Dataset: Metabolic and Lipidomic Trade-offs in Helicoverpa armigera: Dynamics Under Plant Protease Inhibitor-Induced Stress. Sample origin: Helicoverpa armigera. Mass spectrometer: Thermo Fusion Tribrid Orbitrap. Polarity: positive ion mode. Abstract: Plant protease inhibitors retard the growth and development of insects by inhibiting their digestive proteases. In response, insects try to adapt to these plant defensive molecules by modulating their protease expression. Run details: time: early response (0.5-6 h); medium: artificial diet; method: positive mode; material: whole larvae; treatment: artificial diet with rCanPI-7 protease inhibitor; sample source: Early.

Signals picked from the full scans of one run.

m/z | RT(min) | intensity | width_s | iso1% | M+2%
527.333 | 6.84 | 1.2e6 | 31 | 32 | 7
415.339 | 6.84 | 7.8e5 | 15 | 26 | -
450.376 | 6.84 | 5.7e5 | 15 | 24 | -
471.305 | 6.84 | 3.2e5 | 13 | 23 | -
433.349 | 6.84 | 2.7e5 | 13 | 30 | -
511.280 | 6.84 | 2.1e5 | 29 | 33 | -
523.357 | 6.84 | 1.6e5 | 15 | - | -
680.506 | 6.84 | 1.5e5 | 28 | 38 | -
642.298 | 6.84 | 1.3e5 | 15 | 39 | -
1044.651 | 6.84 | 1.2e5 | 15 | 74 | -
828.557 | 6.84 | 8.3e4 | 9 | 48 | -
518.402 | 6.84 | 6.5e4 | 11 | - | -
470.381 | 6.84 | 4.6e4 | 16 | - | -
608.485 | 6.87 | 1.1e6 | 26 | 43 | 7
613.440 | 6.87 | 1.0e6 | 26 | 41 | -
923.499 | 6.87 | 7.6e5 | 40 | 52 | -
836.536 | 6.87 | 7.2e5 | 13 | 51 | -
573.448 | 6.87 | 6.5e5 | 24 | 38 | 5
813.542 | 6.87 | 4.9e5 | 33 | - | -
591.458 | 6.87 | 4.3e5 | 20 | 39 | -
523.318 | 6.87 | 3.7e5 | 9 | 29 | -
635.422 | 6.87 | 3.6e5 | 24 | 38 | -
834.521 | 6.87 | 3.5e5 | 26 | 44 | -
940.526 | 6.87 | 3.4e5 | 24 | 49 | -
440.308 | 6.87 | 2.5e5 | 11 | 24 | -
682.522 | 6.87 | 2.5e5 | 20 | 43 | -
396.345 | 6.87 | 2.4e5 | 13 | 29 | -
1022.669 | 6.87 | 2.2e5 | 13 | 59 | 22
945.481 | 6.87 | 1.9e5 | 33 | 45 | -
689.493 | 6.87 | 1.8e5 | 26 | 47 | -
631.452 | 6.87 | 1.5e5 | 29 | 47 | -
613.479 | 6.87 | 1.4e5 | 15 | - | -
967.463 | 6.87 | 1.3e5 | 28 | 55 | -
727.519 | 6.87 | 1.3e5 | 15 | 54 | -
478.384 | 6.87 | 1.3e5 | 9 | - | -
522.352 | 6.87 | 1.2e5 | 50 | - | -
373.230 | 6.87 | 1.1e5 | 24 | - | -
418.326 | 6.87 | 1.0e5 | 13 | - | -
852.531 | 6.87 | 9.0e4 | 22 | 56 | -
794.490 | 6.87 | 7.4e4 | 15 | - | -
749.502 | 6.87 | 6.1e4 | 13 | - | -
735.412 | 6.87 | 6.0e4 | 13 | - | -
545.339 | 6.87 | 5.7e4 | 13 | - | -
743.515 | 6.87 | 5.2e4 | 17 | - | -
629.514 | 6.87 | 5.2e4 | 40 | - | -
905.489 | 6.87 | 5.1e4 | 44 | - | -
640.474 | 6.87 | 5.1e4 | 15 | - | -
816.473 | 6.87 | 4.6e4 | 15 | - | -
725.503 | 6.90 | 9.2e5 | 22 | 42 | -
747.485 | 6.90 | 3.1e5 | 24 | 56 | -
549.373 | 6.90 | 2.4e5 | 13 | 27 | -
284.293 | 6.90 | 2.1e5 | 18 | 16 | -
772.508 | 6.90 | 1.8e5 | 13 | 42 | -
557.453 | 6.90 | 1.7e5 | 18 | 43 | -
687.477 | 6.90 | 1.5e5 | 33 | 45 | -
544.417 | 6.90 | 1.3e5 | 15 | 36 | -
428.382 | 6.90 | 1.1e5 | 55 | 24 | -
365.103 | 6.90 | 1.1e5 | 28 | - | -
687.528 | 6.90 | 1.1e5 | 13 | - | -
571.355 | 6.90 | 1.0e5 | 11 | 28 | -
637.439 | 6.90 | 8.8e4 | 20 | 41 | -
611.463 | 6.90 | 8.1e4 | 18 | - | -
688.531 | 6.90 | 8.1e4 | 9 | - | -
669.466 | 6.90 | 7.9e4 | 26 | - | -
482.417 | 6.90 | 7.7e4 | 17 | - | -
488.869 | 6.90 | 7.3e4 | 74 | - | -
657.404 | 6.90 | 7.2e4 | 15 | - | -
635.482 | 6.90 | 6.9e4 | 20 | 34 | -
537.295 | 6.90 | 6.5e4 | 24 | - | -
508.295 | 6.90 | 6.4e4 | 7 | - | -
339.152 | 6.90 | 6.1e4 | 24 | - | -
653.433 | 6.90 | 5.6e4 | 24 | - | -
750.583 | 6.90 | 5.5e4 | 11 | - | -
567.416 | 6.90 | 5.4e4 | 13 | - | -
521.378 | 6.90 | 5.1e4 | 20 | - | -
771.496 | 6.90 | 4.8e4 | 31 | - | -
963.631 | 6.90 | 4.8e4 | 37 | - | -
664.511 | 6.90 | 4.4e4 | 13 | - | -
812.539 | 6.96 | 1.0e6 | 33 | - | -
500.464 | 6.96 | 6.0e5 | 15 | 36 | -
629.474 | 6.96 | 1.6e5 | 18 | 41 | -
626.497 | 6.96 | 1.4e5 | 39 | - | -
642.490 | 6.96 | 8.7e4 | 31 | 48 | -
498.898 | 6.96 | 8.3e4 | 72 | - | -
989.445 | 6.96 | 7.4e4 | 29 | - | -
635.496 | 6.96 | 6.5e4 | 24 | 34 | -
622.464 | 6.96 | 5.4e4 | 17 | - | -
685.511 | 6.99 | 3.3e5 | 24 | 37 | -
426.464 | 6.99 | 2.0e5 | 13 | 30 | -
430.911 | 6.99 | 1.4e5 | 97 | - | -
628.511 | 6.99 | 1.2e5 | 39 | - | -
786.524 | 6.99 | 7.4e4 | 24 | 78 | -
505.323 | 6.99 | 7.4e4 | 15 | - | -
356.314 | 6.99 | 7.1e4 | 13 | - | -
510.352 | 7.03 | 9.6e4 | 17 | - | -
894.568 | 7.03 | 7.4e4 | 9 | - | -
726.018 | 7.03 | 6.1e4 | 7 | - | -
552.399 | 7.06 | 8.1e5 | 15 | 31 | 5
384.345 | 7.06 | 6.6e5 | 62 | 25 | -
654.490 | 7.06 | 4.1e5 | 28 | 46 | 6
457.284 | 7.06 | 1.6e5 | 13 | 35 | -
379.245 | 7.06 | 7.8e4 | 31 | - | -
662.495 | 7.06 | 6.9e4 | 24 | - | -
577.363 | 7.06 | 6.6e4 | 129 | - | -
556.527 | 7.06 | 6.4e4 | 40 | - | -
521.340 | 7.06 | 5.9e4 | 42 | - | -
966.682 | 7.06 | 4.7e4 | 31 | - | -
488.370 | 7.09 | 1.0e5 | 15 | 31 | -
420.882 | 7.09 | 8.1e4 | 79 | - | -
627.500 | 7.09 | 5.8e4 | 48 | - | -
406.326 | 7.12 | 1.2e6 | 59 | 23 | 4
574.381 | 7.12 | 5.4e5 | 13 | 31 | -
549.315 | 7.12 | 4.3e5 | 13 | 37 | -
878.573 | 7.12 | 2.4e5 | 13 | 64 | -
651.490 | 7.12 | 2.3e5 | 15 | 42 | -
405.331 | 7.12 | 2.2e5 | 9 | - | -
804.548 | 7.12 | 1.9e5 | 28 | 40 | -
544.360 | 7.12 | 1.7e5 | 17 | 42 | -
906.540 | 7.12 | 1.2e5 | 11 | 46 | -
883.528 | 7.12 | 1.1e5 | 9 | 60 | -
643.451 | 7.12 | 1.0e5 | 15 | - | -
554.511 | 7.12 | 9.6e4 | 22 | 49 | -
806.564 | 7.12 | 8.4e4 | 24 | - | -
704.005 | 7.12 | 8.0e4 | 9 | - | -
578.415 | 7.12 | 7.7e4 | 18 | - | -
659.446 | 7.12 | 7.5e4 | 26 | - | -
695.454 | 7.12 | 7.1e4 | 9 | - | -
607.452 | 7.12 | 6.4e4 | 28 | - | -
747.547 | 7.12 | 6.0e4 | 9 | 54 | -
465.367 | 7.12 | 5.9e4 | 11 | - | -
768.514 | 7.12 | 5.2e4 | 22 | - | -
647.446 | 7.12 | 5.0e4 | 24 | - | -
645.409 | 7.12 | 4.7e4 | 11 | - | -
461.371 | 7.15 | 3.1e5 | 7 | - | -
617.472 | 7.15 | 2.9e5 | 13 | 33 | -
719.514 | 7.15 | 2.5e5 | 9 | 48 | -
365.339 | 7.15 | 2.4e5 | 15 | 31 | -
651.417 | 7.15 | 2.2e5 | 11 | 42 | -
673.473 | 7.15 | 1.6e5 | 11 | 58 | -
855.643 | 7.15 | 1.3e5 | 7 | 65 | -
542.318 | 7.15 | 1.2e5 | 26 | 31 | -
310.308 | 7.15 | 1.2e5 | 18 | - | -
544.334 | 7.15 | 9.6e4 | 11 | - | -
407.364 | 7.15 | 9.1e4 | 20 | - | -
655.449 | 7.15 | 7.6e4 | 9 | - | -
639.454 | 7.15 | 7.4e4 | 7 | - | -
563.425 | 7.15 | 6.7e4 | 17 | - | -
818.489 | 7.15 | 6.7e4 | 13 | - | -
422.300 | 7.15 | 6.6e4 | 58 | - | -
681.492 | 7.15 | 6.6e4 | 9 | 100 | -
425.375 | 7.15 | 6.6e4 | 22 | - | -
675.490 | 7.15 | 6.2e4 | 20 | 45 | -
517.470 | 7.15 | 6.2e4 | 35 | - | -
788.504 | 7.15 | 6.0e4 | 18 | - | -
808.579 | 7.15 | 6.0e4 | 22 | - | -
401.339 | 7.15 | 5.7e4 | 29 | - | -
600.397 | 7.15 | 5.6e4 | 7 | - | -
759.498 | 7.15 | 5.5e4 | 20 | - | -
597.445 | 7.15 | 5.5e4 | 20 | - | -
397.365 | 7.15 | 5.2e4 | 15 | - | -
511.357 | 7.15 | 5.1e4 | 37 | - | -
725.564 | 7.15 | 4.9e4 | 9 | - | -
497.274 | 7.15 | 4.5e4 | 7 | - | -
661.462 | 7.15 | 4.5e4 | 55 | - | -
374.339 | 7.18 | 8.9e5 | 13 | 27 | -
629.435 | 7.18 | 6.4e5 | 15 | 38 | -
507.303 | 7.18 | 4.5e5 | 9 | 27 | -
818.526 | 7.18 | 3.2e5 | 13 | 46 | -
271.240 | 7.18 | 2.6e5 | 13 | 19 | -
299.271 | 7.18 | 2.5e5 | 11 | 20 | -
633.467 | 7.18 | 2.2e5 | 15 | 51 | -
697.532 | 7.18 | 2.2e5 | 22 | 44 | -
257.225 | 7.18 | 2.0e5 | 13 | 26 | -
774.524 | 7.18 | 1.9e5 | 52 | 48 | -
741.496 | 7.18 | 1.4e5 | 7 | 47 | -
275.235 | 7.18 | 1.3e5 | 13 | - | -
301.251 | 7.18 | 1.0e5 | 9 | - | -
329.318 | 7.18 | 1.0e5 | 13 | - | -
269.225 | 7.18 | 1.0e5 | 13 | - | -
962.627 | 7.18 | 9.9e4 | 17 | - | -
723.486 | 7.18 | 7.8e4 | 11 | - | -
796.506 | 7.18 | 7.6e4 | 17 | - | -
259.240 | 7.18 | 7.5e4 | 13 | - | -
255.209 | 7.18 | 5.9e4 | 9 | - | -
778.533 | 7.18 | 5.1e4 | 24 | - | -
872.765 | 7.18 | 4.9e4 | 29 | - | -
693.501 | 7.18 | 4.8e4 | 13 | - | -
273.219 | 7.18 | 4.5e4 | 9 | - | -
462.391 | 7.21 | 4.2e5 | 13 | 28 | -
966.624 | 7.21 | 2.7e5 | 11 | 63 | 19
577.479 | 7.21 | 2.3e5 | 22 | 41 | -
701.504 | 7.21 | 1.9e5 | 11 | 49 | -
283.240 | 7.21 | 1.8e5 | 13 | 24 | -
971.580 | 7.21 | 1.6e5 | 7 | 56 | -
434.346 | 7.21 | 1.5e5 | 11 | 40 | -
699.488 | 7.21 | 1.3e5 | 9 | 42 | -
659.478 | 7.21 | 1.1e5 | 11 | 63 | -
767.511 | 7.21 | 8.9e4 | 9 | - | -
770.492 | 7.21 | 8.7e4 | 39 | - | -
761.514 | 7.21 | 8.3e4 | 11 | - | -
261.220 | 7.21 | 8.0e4 | 18 | - | -
313.287 | 7.21 | 7.0e4 | 13 | - | -
327.302 | 7.21 | 5.8e4 | 11 | - | -
229.194 | 7.21 | 5.5e4 | 9 | - | -
297.256 | 7.21 | 4.8e4 | 11 | - | -
553.361 | 7.21 | 4.6e4 | 29 | - | -
287.235 | 7.21 | 4.4e4 | 11 | - | -
382.329 | 7.21 | 4.4e4 | 17 | - | -
796.544 | 7.24 | 1.0e6 | 20 | 52 | -
624.480 | 7.24 | 8.8e5 | 29 | 40 | 6
558.434 | 7.24 | 3.3e5 | 13 | 39 | 41
525.295 | 7.24 | 3.2e5 | 15 | 33 | -
679.522 | 7.24 | 2.9e5 | 17 | 51 | -
745.530 | 7.24 | 1.9e5 | 9 | 53 | -
456.457 | 7.24 | 1.6e5 | 18 | - | -
593.474 | 7.24 | 1.5e5 | 37 | 40 | -
434.380 | 7.24 | 1.3e5 | 7 | - | -
593.283 | 7.24 | 1.2e5 | 9 | 40 | -
456.417 | 7.24 | 9.2e4 | 22 | - | -
582.469 | 7.24 | 7.8e4 | 18 | - | -
589.442 | 7.24 | 6.9e4 | 53 | - | -
478.420 | 7.27 | 1.0e6 | 9 | 31 | -
449.282 | 7.27 | 4.6e5 | 26 | - | -
723.548 | 7.27 | 4.5e5 | 15 | 45 | 9
638.495 | 7.27 | 3.0e5 | 42 | - | -
677.506 | 7.27 | 2.9e5 | 13 | 44 | -
754.542 | 7.27 | 1.1e5 | 15 | 41 | -
637.464 | 7.27 | 1.0e5 | 13 | 88 | -
661.270 | 7.27 | 7.9e4 | 20 | - | -
874.781 | 7.27 | 7.3e4 | 24 | 63 | -
485.287 | 7.27 | 6.7e4 | 41 | - | -
754.498 | 7.27 | 5.1e4 | 31 | - | -
661.512 | 7.27 | 4.6e4 | 11 | - | -
876.797 | 7.27 | 4.5e4 | 37 | - | -
739.601 | 7.30 | 1.2e6 | 15 | - | -
794.528 | 7.30 | 5.1e5 | 24 | 50 | -
397.269 | 7.30 | 1.7e5 | 17 | 19 | -
615.953 | 7.30 | 7.1e4 | 13 | - | -
736.487 | 7.30 | 6.6e4 | 20 | - | -
749.512 | 7.30 | 4.9e4 | 15 | - | -
443.265 | 7.33 | 1.6e5 | 17 | 25 | -
511.252 | 7.33 | 1.5e5 | 17 | 27 | -
801.571 | 7.33 | 1.0e5 | 11 | 40 | -
648.385 | 7.33 | 1.0e5 | 13 | 52 | -
376.340 | 7.33 | 8.9e4 | 13 | - | -
883.602 | 7.33 | 6.2e4 | 11 | - | -
1058.666 | 7.36 | 9.4e5 | 15 | 63 | 19
359.313 | 7.36 | 4.6e5 | 15 | 19 | -
341.303 | 7.36 | 3.1e5 | 17 | 24 | -
806.549 | 7.36 | 2.2e5 | 17 | 41 | -
437.338 | 7.36 | 1.1e5 | 15 | 33 | -
606.468 | 7.36 | 8.6e4 | 24 | - | -
752.482 | 7.36 | 8.5e4 | 24 | 49 | -
298.308 | 7.36 | 6.8e4 | 15 | - | -
579.239 | 7.36 | 6.6e4 | 18 | - | -
1053.711 | 7.36 | 6.2e4 | 9 | 48 | -
1102.629 | 7.36 | 4.9e4 | 18 | 50 | -
533.234 | 7.36 | 4.7e4 | 17 | - | -
407.288 | 7.36 | 4.6e4 | 13 | - | -
790.555 | 7.39 | 6.7e5 | 35 | 46 | -
740.605 | 7.39 | 5.3e5 | 15 | 25 | -
639.499 | 7.39 | 1.2e5 | 42 | - | -
1080.648 | 7.39 | 1.1e5 | 15 | 58 | -
450.286 | 7.39 | 1.1e5 | 24 | - | -
707.554 | 7.39 | 1.1e5 | 20 | 49 | -
748.508 | 7.39 | 1.1e5 | 28 | - | -
593.438 | 7.39 | 9.3e4 | 15 | 84 | -
502.407 | 7.39 | 8.4e4 | 18 | 33 | -
537.295 | 7.39 | 5.2e4 | 17 | - | -
507.363 | 7.42 | 5.4e4 | 24 | - | -
744.513 | 7.42 | 5.3e4 | 17 | - | -
832.565 | 7.46 | 4.5e5 | 18 | 53 | 15
780.549 | 7.46 | 2.9e5 | 17 | 45 | -
571.425 | 7.46 | 1.2e5 | 11 | 74 | -
522.412 | 7.46 | 7.3e4 | 11 | - | -
358.306 | 7.46 | 5.6e4 | 9 | - | -
333.165 | 7.46 | 5.4e4 | 59 | - | -
605.474 | 7.46 | 4.8e4 | 37 | - | -
725.503 | 7.49 | 5.9e5 | 13 | 46 | -
670.521 | 7.49 | 1.7e5 | 26 | 46 | -
336.324 | 7.49 | 1.7e5 | 22 | 23 | -
684.537 | 7.49 | 1.3e5 | 20 | 47 | -
482.454 | 7.49 | 1.1e5 | 39 | 34 | -
423.283 | 7.49 | 8.5e4 | 18 | - | -
948.614 | 7.49 | 8.2e4 | 11 | 64 | -
226.950 | 7.49 | 7.9e4 | 99 | - | -
607.464 | 7.49 | 5.2e4 | 15 | - | -
628.191 | 7.49 | 4.5e4 | 15 | - | -
792.571 | 7.52 | 3.5e5 | 17 | 55 | 18
377.339 | 7.52 | 1.3e5 | 15 | 28 | -
747.485 | 7.52 | 1.3e5 | 11 | 42 | -
414.355 | 7.52 | 9.3e4 | 15 | - | -
362.924 | 7.52 | 8.6e4 | 109 | - | -
854.547 | 7.52 | 7.6e4 | 18 | 58 | -
631.490 | 7.52 | 5.9e4 | 18 | 43 | -
673.498 | 7.52 | 4.6e4 | 15 | 54 | -
549.413 | 7.55 | 9.9e4 | 13 | 68 | -
533.378 | 7.55 | 9.0e4 | 18 | 33 | -
528.423 | 7.55 | 8.4e4 | 18 | 36 | -
653.531 | 7.55 | 6.1e4 | 9 | - | -
440.407 | 7.55 | 4.7e4 | 24 | - | -
1044.651 | 7.55 | 4.6e4 | 15 | - | -
590.511 | 7.58 | 3.2e5 | 15 | 42 | -
728.523 | 7.58 | 1.4e5 | 11 | 23 | -
699.548 | 7.58 | 1.0e5 | 17 | 56 | -
527.400 | 7.58 | 8.6e4 | 11 | 66 | -
653.506 | 7.58 | 4.9e4 | 20 | - | -
611.424 | 7.58 | 4.8e4 | 20 | - | -
615.456 | 7.61 | 6.5e5 | 15 | 44 | -
788.539 | 7.61 | 2.9e5 | 18 | 42 | -
820.542 | 7.61 | 2.0e5 | 18 | - | -
663.529 | 7.61 | 1.2e5 | 9 | 42 | -
810.521 | 7.61 | 6.8e4 | 13 | - | -
641.547 | 7.61 | 6.5e4 | 7 | - | -
637.438 | 7.61 | 6.1e4 | 11 | - | -
559.469 | 7.61 | 5.9e4 | 29 | - | -
395.386 | 7.61 | 5.3e4 | 18 | - | -
964.643 | 7.61 | 5.1e4 | 17 | 46 | -
627.456 | 7.61 | 5.0e4 | 63 | - | -
840.568 | 7.64 | 6.3e5 | 7 | 51 | 13
947.497 | 7.64 | 4.4e5 | 37 | - | -
950.630 | 7.64 | 2.8e5 | 7 | 62 | 21
969.479 | 7.64 | 2.7e5 | 11 | 60 | 12
955.585 | 7.64 | 2.4e5 | 9 | 76 | -
665.493 | 7.64 | 1.0e5 | 11 | 44 | -
470.418 | 7.64 | 8.8e4 | 31 | - | -
675.513 | 7.64 | 8.1e4 | 15 | 38 | -
668.506 | 7.64 | 6.9e4 | 54 | 40 | -
505.386 | 7.64 | 6.5e4 | 11 | 87 | -
675.476 | 7.64 | 6.2e4 | 28 | - | -
1059.447 | 7.64 | 6.1e4 | 9 | - | -
551.464 | 7.64 | 4.8e4 | 17 | - | -
508.469 | 7.64 | 4.6e4 | 13 | - | -
663.476 | 7.64 | 4.6e4 | 28 | - | -
436.339 | 7.67 | 6.5e4 | 17 | - | -
413.264 | 7.70 | 9.7e5 | 39 | 27 | 4
440.443 | 7.70 | 1.6e5 | 17 | 33 | -
429.237 | 7.70 | 8.0e4 | 48 | 38 | -
691.508 | 7.70 | 7.3e4 | 18 | 50 | -
653.392 | 7.70 | 4.9e4 | 20 | - | -
546.343 | 7.73 | 1.2e6 | 11 | 31 | 5
494.357 | 7.73 | 5.6e5 | 13 | 28 | -
397.380 | 7.73 | 3.2e5 | 11 | 34 | -
353.339 | 7.73 | 3.1e5 | 13 | 23 | -
725.564 | 7.73 | 2.7e5 | 15 | 46 | 12
756.558 | 7.73 | 1.7e5 | 13 | 49 | -
563.369 | 7.73 | 1.7e5 | 11 | 27 | -
279.157 | 7.73 | 1.6e5 | 22 | - | -
661.512 | 7.73 | 1.3e5 | 24 | - | -
776.540 | 7.73 | 1.3e5 | 18 | 50 | -
337.271 | 7.73 | 8.8e4 | 29 | 23 | -
1055.633 | 7.73 | 7.1e4 | 11 | 58 | -
573.280 | 7.73 | 5.7e4 | 11 | - | -
581.380 | 7.73 | 5.6e4 | 18 | - | -
942.541 | 7.76 | 9.6e5 | 28 | 47 | 15
539.311 | 7.76 | 9.6e5 | 22 | 30 | 5
607.298 | 7.76 | 4.2e5 | 26 | 31 | 5
295.261 | 7.76 | 2.2e5 | 15 | 27 | -
263.235 | 7.76 | 1.8e5 | 15 | 18 | -
551.298 | 7.76 | 6.2e4 | 16 | - | -
530.348 | 7.76 | 5.3e4 | 11 | - | -
512.392 | 7.76 | 4.7e4 | 13 | - | -
565.385 | 7.76 | 4.5e4 | 7 | - | -
686.553 | 7.76 | 4.5e4 | 24 | - | -
687.527 | 7.79 | 7.3e5 | 16 | 46 | 12
675.285 | 7.79 | 2.6e5 | 29 | 36 | -
907.505 | 7.79 | 2.0e5 | 20 | 53 | 14
312.288 | 7.79 | 1.2e5 | 15 | 19 | -
597.269 | 7.79 | 1.1e5 | 31 | 38 | 33
707.542 | 7.79 | 1.0e5 | 26 | - | -
772.508 | 7.79 | 8.8e4 | 24 | - | -
665.256 | 7.79 | 7.1e4 | 27 | 36 | 36
580.337 | 7.79 | 6.9e4 | 24 | - | -
879.246 | 7.79 | 4.8e4 | 35 | - | -
496.373 | 7.82 | 3.1e5 | 11 | 27 | -
743.272 | 7.82 | 1.4e5 | 31 | 37 | -
326.340 | 7.82 | 7.5e4 | 15 | - | -
371.313 | 7.85 | 9.1e5 | 15 | 25 | 3
814.554 | 7.85 | 8.9e5 | 29 | 47 | -
448.376 | 7.85 | 3.7e5 | 15 | 32 | -
616.526 | 7.85 | 1.7e5 | 18 | 41 | -
453.331 | 7.85 | 1.1e5 | 15 | 29 | -
662.515 | 7.85 | 7.1e4 | 24 | - | -
393.295 | 7.88 | 4.2e5 | 22 | 21 | -
470.454 | 7.88 | 3.2e5 | 24 | 29 | -
738.503 | 7.88 | 1.8e5 | 28 | - | -
259.189 | 7.88 | 6.6e4 | 16 | - | -
811.259 | 7.88 | 6.2e4 | 33 | - | -
792.571 | 7.91 | 6.8e5 | 15 | 46 | 13
818.526 | 7.91 | 2.6e5 | 18 | 47 | -
828.476 | 7.91 | 2.2e5 | 18 | 55 | 15
681.537 | 7.91 | 1.3e5 | 15 | - | -
966.625 | 7.91 | 9.9e4 | 13 | 57 | -
750.524 | 7.91 | 7.9e4 | 13 | 47 | -
971.584 | 7.91 | 4.6e4 | 30 | - | -
567.377 | 7.94 | 6.9e5 | 13 | 31 | 6
950.630 | 7.94 | 6.0e5 | 13 | 60 | 21
955.585 | 7.94 | 4.1e5 | 13 | 62 | 24
545.395 | 7.94 | 2.9e5 | 11 | 34 | -
754.498 | 7.94 | 2.5e5 | 24 | 43 | -
